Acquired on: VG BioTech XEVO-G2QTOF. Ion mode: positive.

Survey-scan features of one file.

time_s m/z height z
6 141.959 6.0e1 -
27 97.971 3.8e1 -
44 110.008 4.5e2 -
59 162.020 2.5e2 -
59 116.018 6.2e1 -
114 136.065 1.3e2 -
121 163.040 1.2e2 -
136 93.072 2.5e1 -
136 120.081 9.2e2 -
138 91.054 2.2e1 -
160 135.046 1.4e2 -
160 89.038 8.3e1 -
161 135.042 2.7e2 -
162 163.038 3.6e3 -
162 145.028 4.0e2 -
162 117.033 1.8e2 -
162 355.099 1.1e2 -
162 135.039 1.1e2 -
234 303.051 6.9e2 1
251 287.045 1.2e2 -
251 288.058 1.1e2 -
277 590.294 7.4e1 -
300 145.061 5.8e1 -
313 122.028 8.5e1 -
315 422.195 1.5e2 -
321 123.080 8.1e1 -
333 485.246 1.6e2 -
333 584.224 1.4e2 -
334 485.264 1.1e2 -
334 486.264 8.7e1 -
334 125.061 6.5e1 -
334 504.271 6.1e1 -
335 170.094 6.0e1 -
335 125.095 1.0e2 -
337 583.213 1.1e2 -
348 169.084 3.6e2 -
350 125.096 1.4e2 -
352 123.082 2.7e2 -
412 301.179 9.5e1 -
413 265.158 2.8e2 -
413 263.147 5.4e1 -
413 469.258 6.9e2 -
413 125.095 1.1e2 -
414 169.084 2.9e2 -
414 123.081 1.0e2 -
415 470.253 8.3e1 -
654 95.083 2.4e1 -
656 283.265 1.4e2 -
699 149.930 2.1e2 -
705 106.909 4.3e1 -
709 149.933 2.2e2 -
709 108.904 8.4e1 -
746 150.931 3.5e1 -
747 147.931 1.4e2 -
752 147.929 1.7e2 -
753 106.904 5.4e1 -
757 147.930 2.2e2 -
757 106.911 3.7e1 -
759 108.903 7.8e1 -
765 149.929 1.9e2 -
767 98.960 5.6e1 -
798 97.968 1.1e2 -
809 97.971 1.6e2 -
815 97.968 1.4e2 -
815 141.959 8.0e1 -
817 141.953 5.5e1 -
819 141.958 1.4e2 -
820 97.969 1.6e2 -
829 141.960 6.2e1 -
829 97.967 1.4e2 -
829 97.972 1.2e2 -
832 141.959 1.0e2 -
834 97.969 1.6e2 -
840 97.968 1.3e2 -
844 141.956 7.1e1 -
845 97.971 1.2e2 -
851 141.962 6.6e1 -
853 97.969 9.6e1 -
860 141.960 7.3e1 -
861 97.968 1.6e2 -
869 141.957 7.2e1 -
873 97.963 6.0e1 -
875 97.970 7.7e1 -
878 97.967 1.4e2 -
883 141.960 6.4e1 -
890 141.962 7.0e1 -
893 141.957 8.2e1 -
